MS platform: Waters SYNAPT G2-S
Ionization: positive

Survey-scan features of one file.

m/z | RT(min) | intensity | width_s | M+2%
780.127 | 2.81 | 3.6e2 | 15 | -
707.110 | 2.83 | 2.7e2 | 18 | -
374.335 | 2.83 | 2.4e2 | 19 | -
530.513 | 2.86 | 4.5e2 | 5 | -
332.347 | 2.86 | 3.4e2 | 8 | -
658.499 | 2.86 | 2.9e2 | 4 | -
365.150 | 2.86 | 2.4e2 | 21 | -
637.295 | 2.88 | 3.7e2 | 17 | -
368.419 | 2.90 | 4.2e2 | 11 | -
366.402 | 2.91 | 4.8e2 | 24 | -
615.401 | 2.93 | 3.2e2 | 9 | -
430.432 | 2.93 | 2.5e2 | 16 | -
418.237 | 2.93 | 2.5e2 | 9 | -
782.132 | 2.95 | 4.1e2 | 16 | -
334.133 | 2.96 | 2.3e2 | 5 | -
402.402 | 2.99 | 5.5e2 | 41 | -
420.232 | 2.99 | 2.6e2 | 19 | -
681.569 | 3.01 | 4.9e2 | 8 | -
763.209 | 3.01 | 3.8e2 | 6 | -
361.124 | 3.01 | 2.3e2 | 15 | -
391.202 | 3.03 | 3.2e2 | 30 | -
332.351 | 3.04 | 3.2e2 | 12 | -
416.030 | 3.04 | 3.2e2 | 37 | -
346.127 | 3.04 | 3.0e2 | 34 | -
440.171 | 3.04 | 2.6e2 | 8 | -
346.065 | 3.04 | 2.2e2 | 10 | -
639.266 | 3.06 | 3.2e2 | 21 | -
332.920 | 3.06 | 2.9e2 | 4 | -
312.359 | 3.06 | 2.6e2 | 12 | -
233.072 | 3.06 | 2.6e2 | 15 | -
360.331 | 3.06 | 2.3e2 | 7 | -
837.220 | 3.08 | 5.0e2 | 19 | -
763.200 | 3.10 | 5.0e2 | 7 | -
687.551 | 3.10 | 2.5e2 | 11 | -
310.195 | 3.10 | 2.4e2 | 19 | -
651.556 | 3.11 | 4.0e2 | 15 | -
324.177 | 3.11 | 2.7e2 | 8 | -
637.379 | 3.11 | 2.3e2 | 15 | -
212.233 | 3.13 | 4.7e2 | 32 | -
282.087 | 3.13 | 3.3e2 | 14 | -
409.175 | 3.13 | 3.1e2 | 8 | -
199.178 | 3.13 | 3.1e2 | 11 | -
295.125 | 3.13 | 2.9e2 | 38 | -
185.078 | 3.13 | 2.5e2 | 14 | -
707.117 | 3.15 | 4.8e2 | 16 | -
783.135 | 3.15 | 4.3e2 | 6 | -
240.227 | 3.15 | 4.0e2 | 11 | -
294.067 | 3.15 | 3.5e2 | 7 | -
667.574 | 3.15 | 3.4e2 | 17 | -
346.340 | 3.15 | 3.1e2 | 10 | -
277.099 | 3.15 | 2.5e2 | 36 | -
224.086 | 3.15 | 2.2e2 | 10 | -
242.277 | 3.16 | 3.6e2 | 3 | -
800.224 | 3.16 | 2.8e2 | 11 | -
373.179 | 3.16 | 2.7e2 | 58 | -
814.585 | 3.16 | 2.5e2 | 35 | -
139.913 | 3.16 | 2.4e2 | 13 | -
361.070 | 3.16 | 2.3e2 | 22 | -
401.212 | 3.18 | 4.3e2 | 27 | -
399.241 | 3.18 | 3.1e2 | 19 | -
334.132 | 3.18 | 3.0e2 | 13 | -
164.969 | 3.18 | 2.8e2 | 34 | -
284.990 | 3.20 | 2.7e2 | 12 | -
333.057 | 3.23 | 2.9e2 | 15 | -
327.376 | 3.23 | 2.8e2 | 40 | -
707.124 | 3.26 | 3.7e2 | 9 | -
393.244 | 3.26 | 3.7e2 | 15 | -
616.393 | 3.28 | 5.4e2 | 15 | -
178.130 | 3.28 | 2.9e2 | 41 | -
408.355 | 3.28 | 2.5e2 | 26 | -
837.222 | 3.30 | 5.2e2 | 12 | -
312.356 | 3.30 | 3.5e2 | 20 | -
221.080 | 3.30 | 2.6e2 | 35 | -
166.105 | 3.30 | 2.6e2 | 30 | -
253.222 | 3.30 | 2.5e2 | 16 | -
294.167 | 3.31 | 4.3e2 | 22 | -
429.081 | 3.31 | 4.1e2 | 25 | -
278.095 | 3.31 | 3.2e2 | 11 | -
703.524 | 3.31 | 2.8e2 | 25 | -
542.555 | 3.33 | 3.3e2 | 13 | -
689.189 | 3.33 | 2.5e2 | 8 | -
526.419 | 3.33 | 2.4e2 | 58 | -
801.229 | 3.35 | 2.6e2 | 4 | -
261.125 | 3.35 | 2.4e2 | 12 | -
332.181 | 3.35 | 2.2e2 | 49 | -
762.216 | 3.36 | 4.7e2 | 6 | -
346.123 | 3.36 | 2.3e2 | 17 | -
488.507 | 3.38 | 3.6e2 | 6 | -
763.207 | 3.40 | 4.2e2 | 16 | -
283.083 | 3.40 | 3.4e2 | 5 | -
287.089 | 3.40 | 3.0e2 | 10 | -
352.120 | 3.40 | 2.8e2 | 14 | -
352.207 | 3.42 | 3.9e2 | 5 | -
489.308 | 3.42 | 3.5e2 | 11 | -
838.223 | 3.42 | 2.3e2 | 33 | -
570.582 | 3.43 | 3.9e2 | 6 | -
198.157 | 3.43 | 2.9e2 | 18 | -
132.102 | 3.43 | 2.6e2 | 8 | -
261.126 | 3.45 | 3.2e2 | 11 | -
488.500 | 3.47 | 4.9e2 | 19 | -
334.129 | 3.47 | 3.5e2 | 25 | -
165.110 | 3.47 | 3.1e2 | 19 | -
233.073 | 3.47 | 2.6e2 | 12 | -
538.158 | 3.48 | 2.7e2 | 9 | -
613.178 | 3.48 | 2.6e2 | 31 | -
360.323 | 3.48 | 2.3e2 | 9 | -
339.366 | 3.53 | 3.5e2 | 12 | -
385.138 | 3.53 | 2.8e2 | 24 | -
157.131 | 3.53 | 2.8e2 | 21 | -
717.536 | 3.53 | 2.5e2 | 10 | -
702.524 | 3.53 | 2.3e2 | 8 | -
338.156 | 3.53 | 2.2e2 | 27 | -
691.586 | 3.55 | 5.4e2 | 41 | -
253.222 | 3.55 | 2.4e2 | 18 | -
556.431 | 3.55 | 2.4e2 | 15 | -
266.114 | 3.55 | 2.3e2 | 26 | -
376.350 | 3.56 | 3.3e2 | 26 | -
157.972 | 3.56 | 2.6e2 | 28 | -
294.068 | 3.56 | 2.3e2 | 42 | -
837.216 | 3.58 | 4.4e2 | 7 | -
100.110 | 3.58 | 2.6e2 | 7 | -
421.228 | 3.58 | 2.2e2 | 18 | -
420.233 | 3.62 | 2.8e2 | 17 | -
282.047 | 3.62 | 2.4e2 | 48 | -
346.123 | 3.62 | 2.4e2 | 8 | -
327.377 | 3.62 | 2.4e2 | 17 | -
522.586 | 3.63 | 4.8e2 | 14 | -
304.055 | 3.65 | 3.3e2 | 44 | -
185.078 | 3.65 | 2.5e2 | 23 | -
217.100 | 3.67 | 4.7e2 | 15 | -
763.194 | 3.67 | 3.1e2 | 15 | -
682.567 | 3.67 | 3.0e2 | 57 | -
277.097 | 3.67 | 2.9e2 | 10 | -
639.271 | 3.67 | 2.8e2 | 6 | -
136.938 | 3.67 | 2.6e2 | 9 | -
512.406 | 3.67 | 2.5e2 | 7 | -
331.052 | 3.68 | 3.8e2 | 12 | -
651.550 | 3.68 | 2.5e2 | 18 | -
214.248 | 3.68 | 2.3e2 | 14 | -
708.117 | 3.70 | 2.8e2 | 24 | -
139.913 | 3.70 | 2.4e2 | 13 | -
139.121 | 3.72 | 5.1e2 | 23 | -
323.190 | 3.72 | 3.2e2 | 11 | -
637.293 | 3.72 | 2.6e2 | 8 | -
707.124 | 3.74 | 3.0e2 | 12 | -
332.302 | 3.74 | 2.9e2 | 17 | -
468.378 | 3.74 | 2.2e2 | 10 | -
155.972 | 3.75 | 2.6e2 | 28 | -
231.246 | 3.75 | 2.4e2 | 33 | -
230.136 | 3.77 | 4.6e2 | 80 | -
132.100 | 3.77 | 3.4e2 | 46 | -
537.157 | 3.77 | 3.0e2 | 30 | -
114.891 | 3.77 | 2.6e2 | 8 | -
324.179 | 3.77 | 2.6e2 | 25 | -
667.575 | 3.80 | 2.9e2 | 8 | -
330.090 | 3.80 | 2.4e2 | 6 | -
334.125 | 3.80 | 2.3e2 | 7 | -
472.441 | 3.82 | 3.7e2 | 35 | -
247.161 | 3.82 | 3.7e2 | 28 | -
416.029 | 3.82 | 3.0e2 | 23 | -
762.186 | 3.82 | 2.4e2 | 9 | -
440.166 | 3.83 | 3.4e2 | 58 | -
133.021 | 3.87 | 3.3e2 | 19 | -
228.099 | 3.87 | 2.2e2 | 7 | -
172.091 | 3.88 | 2.7e2 | 43 | -
441.162 | 3.94 | 2.4e2 | 9 | -
198.155 | 3.94 | 2.3e2 | 14 | -
838.217 | 3.94 | 2.2e2 | 21 | -
335.335 | 3.95 | 5.5e2 | 5 | -
342.012 | 3.95 | 2.5e2 | 10 | -
294.070 | 3.97 | 2.4e2 | 10 | -
283.084 | 3.97 | 2.4e2 | 7 | -
253.223 | 3.97 | 2.4e2 | 13 | -
391.203 | 3.99 | 3.1e2 | 19 | -
304.054 | 3.99 | 2.7e2 | 14 | -
538.153 | 3.99 | 2.6e2 | 9 | -
782.137 | 4.00 | 3.8e2 | 23 | -
356.064 | 4.00 | 3.6e2 | 7 | -
240.227 | 4.00 | 3.5e2 | 14 | -
503.325 | 4.00 | 2.6e2 | 31 | -
403.093 | 4.00 | 2.3e2 | 5 | -
762.191 | 4.04 | 5.0e2 | 12 | -
666.574 | 4.07 | 5.5e2 | 15 | -
717.532 | 4.07 | 2.9e2 | 27 | -
157.971 | 4.07 | 2.8e2 | 12 | -
407.179 | 4.07 | 2.6e2 | 22 | -
278.097 | 4.07 | 2.3e2 | 12 | -
173.076 | 4.08 | 2.4e2 | 47 | -
143.115 | 4.08 | 2.4e2 | 27 | -
703.525 | 4.10 | 2.8e2 | 29 | -
333.052 | 4.10 | 2.4e2 | 13 | -
707.123 | 4.15 | 2.6e2 | 11 | -
166.082 | 4.17 | 3.1e2 | 14 | -
261.126 | 4.17 | 3.1e2 | 8 | -
506.269 | 4.17 | 2.9e2 | 13 | -
516.537 | 4.17 | 2.6e2 | 8 | -
144.099 | 4.19 | 5.4e2 | 19 | -
332.302 | 4.20 | 3.5e2 | 10 | -
373.178 | 4.20 | 3.2e2 | 18 | -
224.123 | 4.20 | 2.3e2 | 13 | -
166.105 | 4.22 | 3.9e2 | 23 | -
345.080 | 4.22 | 3.1e2 | 6 | -
429.231 | 4.22 | 2.8e2 | 12 | -
526.419 | 4.22 | 2.6e2 | 12 | -
185.076 | 4.22 | 2.5e2 | 6 | -
184.141 | 4.24 | 3.3e2 | 10 | -
403.098 | 4.24 | 2.9e2 | 3 | -
324.178 | 4.24 | 2.7e2 | 20 | -
350.104 | 4.26 | 5.1e2 | 10 | -
194.114 | 4.26 | 4.6e2 | 18 | -
127.073 | 4.26 | 4.4e2 | 11 | -
304.057 | 4.26 | 3.9e2 | 10 | -
401.206 | 4.26 | 3.8e2 | 7 | -
186.055 | 4.26 | 3.2e2 | 13 | -
374.335 | 4.26 | 2.5e2 | 22 | -
600.455 | 4.26 | 2.4e2 | 15 | -
306.301 | 4.27 | 3.8e2 | 27 | -
316.082 | 4.27 | 3.7e2 | 18 | -
402.404 | 4.27 | 3.5e2 | 8 | -
224.088 | 4.27 | 3.1e2 | 17 | -
503.097 | 4.27 | 3.0e2 | 12 | -
542.555 | 4.27 | 2.7e2 | 13 | -
282.046 | 4.27 | 2.4e2 | 8 | -
185.078 | 4.27 | 2.4e2 | 17 | -
212.123 | 4.29 | 5.1e2 | 9 | -
837.218 | 4.29 | 5.0e2 | 23 | -
341.011 | 4.29 | 4.6e2 | 18 | -
154.084 | 4.29 | 4.4e2 | 12 | -
418.234 | 4.29 | 3.7e2 | 27 | -
352.120 | 4.29 | 3.5e2 | 6 | -
638.293 | 4.29 | 3.4e2 | 10 | -
446.127 | 4.29 | 3.3e2 | 9 | -
180.060 | 4.29 | 3.1e2 | 7 | -
399.243 | 4.29 | 2.8e2 | 38 | -
338.157 | 4.29 | 2.7e2 | 18 | -
199.177 | 4.29 | 2.5e2 | 9 | -
164.088 | 4.31 | 5.0e2 | 10 | -
613.377 | 4.31 | 5.0e2 | 11 | -
356.064 | 4.31 | 4.7e2 | 10 | -
282.087 | 4.31 | 4.5e2 | 10 | -
537.155 | 4.31 | 4.3e2 | 19 | -
530.521 | 4.31 | 4.1e2 | 13 | -
394.432 | 4.31 | 2.7e2 | 48 | -
214.249 | 4.31 | 2.6e2 | 19 | -
180.099 | 4.31 | 2.2e2 | 22 | -
280.091 | 4.31 | 2.2e2 | 11 | -
346.125 | 4.34 | 5.4e2 | 16 | -
429.080 | 4.34 | 5.3e2 | 9 | -
336.146 | 4.34 | 5.2e2 | 7 | -
376.350 | 4.34 | 5.0e2 | 5 | -
339.366 | 4.34 | 4.3e2 | 13 | -
400.133 | 4.34 | 3.8e2 | 8 | -
346.065 | 4.34 | 3.3e2 | 14 | -
474.458 | 4.34 | 3.3e2 | 37 | -
478.218 | 4.34 | 3.3e2 | 7 | -
571.589 | 4.34 | 3.1e2 | 35 | -
337.137 | 4.34 | 3.1e2 | 9 | -
746.547 | 4.34 | 3.1e2 | 7 | -
373.131 | 4.34 | 3.0e2 | 10 | -
531.522 | 4.34 | 3.0e2 | 12 | -
522.587 | 4.34 | 3.0e2 | 51 | -
468.381 | 4.34 | 2.9e2 | 7 | -
337.229 | 4.34 | 2.5e2 | 11 | -
413.257 | 4.34 | 2.3e2 | 24 | -
408.175 | 4.34 | 2.3e2 | 8 | -
764.626 | 4.35 | 5.3e2 | 11 | -
570.585 | 4.35 | 4.7e2 | 38 | -
424.194 | 4.35 | 4.6e2 | 7 | -
335.334 | 4.35 | 4.3e2 | 12 | -
163.073 | 4.35 | 3.9e2 | 10 | -
538.153 | 4.35 | 3.7e2 | 8 | -
261.073 | 4.35 | 3.6e2 | 6 | -
312.356 | 4.35 | 3.2e2 | 33 | -
814.583 | 4.35 | 3.1e2 | 20 | -
303.080 | 4.35 | 3.1e2 | 10 | -
272.090 | 4.35 | 2.8e2 | 17 | -
374.370 | 4.35 | 2.7e2 | 18 | -
346.340 | 4.35 | 2.6e2 | 28 | -
152.068 | 4.35 | 2.5e2 | 44 | -
209.169 | 4.35 | 2.5e2 | 35 | -
327.195 | 4.35 | 2.4e2 | 14 | -
414.160 | 4.37 | 5.0e2 | 8 | -
420.232 | 4.37 | 3.4e2 | 16 | -
528.503 | 4.39 | 5.2e2 | 19 | -
120.980 | 4.39 | 4.1e2 | 6 | -
422.186 | 4.39 | 3.3e2 | 11 | -
512.406 | 4.39 | 3.1e2 | 7 | -
738.606 | 4.39 | 2.2e2 | 17 | -
644.478 | 4.40 | 2.7e2 | 9 | -
389.388 | 4.42 | 5.2e2 | 10 | -
682.566 | 4.42 | 4.4e2 | 19 | -
332.181 | 4.42 | 3.3e2 | 11 | -
368.416 | 4.42 | 3.1e2 | 24 | -
500.471 | 4.42 | 3.0e2 | 32 | -
614.471 | 4.42 | 2.6e2 | 29 | -
651.550 | 4.44 | 3.5e2 | 17 | -
707.577 | 4.44 | 3.5e2 | 21 | -
305.151 | 4.44 | 2.6e2 | 17 | -
195.119 | 4.44 | 2.3e2 | 13 | -
570.446 | 4.44 | 2.2e2 | 27 | -
570.590 | 4.46 | 3.3e2 | 7 | -
751.217 | 4.46 | 2.4e2 | 13 | -
530.518 | 4.47 | 5.5e2 | 29 | -
401.210 | 4.47 | 3.1e2 | 6 | -
443.325 | 4.47 | 2.5e2 | 11 | -
334.129 | 4.49 | 4.3e2 | 12 | -
488.499 | 4.49 | 4.2e2 | 36 | -
346.303 | 4.49 | 4.1e2 | 17 | -
415.149 | 4.49 | 2.3e2 | 12 | -
556.430 | 4.49 | 2.3e2 | 14 | -
310.162 | 4.51 | 4.4e2 | 18 | -
133.021 | 4.51 | 3.7e2 | 12 | -
194.076 | 4.51 | 3.5e2 | 8 | -
474.460 | 4.51 | 3.1e2 | 5 | -
164.992 | 4.51 | 2.6e2 | 11 | -
502.485 | 4.51 | 2.6e2 | 24 | -
169.963 | 4.51 | 2.4e2 | 6 | -
393.240 | 4.52 | 3.7e2 | 26 | -
261.125 | 4.52 | 2.9e2 | 23 | -
744.544 | 4.52 | 2.8e2 | 24 | -
780.132 | 4.56 | 4.6e2 | 7 | -
600.457 | 4.56 | 3.1e2 | 7 | -
332.296 | 4.56 | 2.8e2 | 13 | -
580.286 | 4.56 | 2.6e2 | 19 | -
691.592 | 4.58 | 4.7e2 | 11 | -
705.118 | 4.62 | 5.2e2 | 10 | -
144.099 | 4.62 | 3.2e2 | 17 | -
503.324 | 4.64 | 2.6e2 | 9 | -
321.125 | 4.64 | 2.6e2 | 18 | -
591.372 | 4.64 | 2.4e2 | 8 | -
148.995 | 4.66 | 4.1e2 | 21 | -
284.991 | 4.66 | 3.1e2 | 10 | -
136.938 | 4.66 | 2.6e2 | 11 | -
164.969 | 4.66 | 2.5e2 | 16 | -
269.016 | 4.67 | 5.4e2 | 47 | -
212.234 | 4.67 | 3.8e2 | 19 | -
327.375 | 4.67 | 2.3e2 | 49 | -
706.116 | 4.69 | 2.9e2 | 13 | -
401.213 | 4.72 | 2.8e2 | 7 | -
181.166 | 4.76 | 3.5e2 | 12 | -
814.584 | 4.76 | 3.0e2 | 13 | -
375.091 | 4.79 | 5.3e2 | 4 | -
155.971 | 4.79 | 2.3e2 | 28 | -
474.458 | 4.81 | 3.2e2 | 18 | -
687.175 | 4.83 | 4.0e2 | 8 | -
781.141 | 4.87 | 3.7e2 | 9 | -
802.220 | 4.87 | 3.2e2 | 16 | -
355.059 | 4.87 | 2.9e2 | 7 | -
418.234 | 4.87 | 2.6e2 | 14 | -
445.283 | 4.87 | 2.6e2 | 22 | -
422.463 | 4.89 | 3.3e2 | 10 | -
682.566 | 4.89 | 2.4e2 | 5 | -
612.174 | 4.91 | 5.5e2 | 8 | -
332.300 | 4.91 | 2.8e2 | 10 | -
375.094 | 4.92 | 3.3e2 | 8 | -
375.209 | 4.92 | 2.5e2 | 7 | -
157.972 | 4.94 | 3.0e2 | 29 | -
240.226 | 4.96 | 2.4e2 | 10 | -
306.303 | 4.98 | 2.5e2 | 10 | -
247.161 | 4.99 | 3.3e2 | 39 | -
691.580 | 4.99 | 3.2e2 | 16 | -
530.524 | 4.99 | 2.4e2 | 7 | -
687.550 | 5.01 | 2.3e2 | 12 | -
104.990 | 5.03 | 3.7e2 | 15 | -
763.212 | 5.03 | 3.1e2 | 8 | -
375.207 | 5.03 | 2.7e2 | 33 | -
186.992 | 5.06 | 2.9e2 | 7 | -
429.308 | 5.06 | 2.5e2 | 10 | -
430.151 | 5.08 | 2.2e2 | 9 | -
144.925 | 5.10 | 5.2e2 | 10 | -
302.098 | 5.10 | 4.2e2 | 7 | -
133.022 | 5.10 | 3.7e2 | 9 | -
782.135 | 5.10 | 3.4e2 | 11 | -
128.951 | 5.10 | 3.4e2 | 11 | -
488.499 | 5.10 | 2.6e2 | 19 | -
217.104 | 5.11 | 3.0e2 | 9 | -
389.394 | 5.11 | 2.8e2 | 14 | -
542.555 | 5.11 | 2.5e2 | 41 | -
764.623 | 5.18 | 2.2e2 | 31 | -
247.163 | 5.21 | 2.5e2 | 15 | -
403.095 | 5.21 | 2.4e2 | 9 | -
346.128 | 5.23 | 2.3e2 | 12 | -
705.119 | 5.24 | 4.6e2 | 27 | -
530.517 | 5.24 | 3.5e2 | 11 | -
348.324 | 5.24 | 2.8e2 | 8 | -
363.366 | 5.24 | 2.4e2 | 27 | -
666.571 | 5.26 | 4.7e2 | 29 | -
332.181 | 5.26 | 2.4e2 | 9 | -
801.240 | 5.28 | 3.8e2 | 6 | -
331.054 | 5.28 | 3.2e2 | 6 | -
304.055 | 5.28 | 2.5e2 | 12 | -
194.114 | 5.30 | 5.0e2 | 23 | -
386.117 | 5.33 | 3.5e2 | 17 | -
172.093 | 5.33 | 3.0e2 | 6 | -
488.503 | 5.33 | 2.8e2 | 21 | -
144.925 | 5.35 | 5.4e2 | 7 | -
516.533 | 5.35 | 5.0e2 | 14 | -
104.990 | 5.35 | 4.6e2 | 4 | -
186.992 | 5.35 | 4.4e2 | 5 | -
688.188 | 5.35 | 4.3e2 | 12 | -
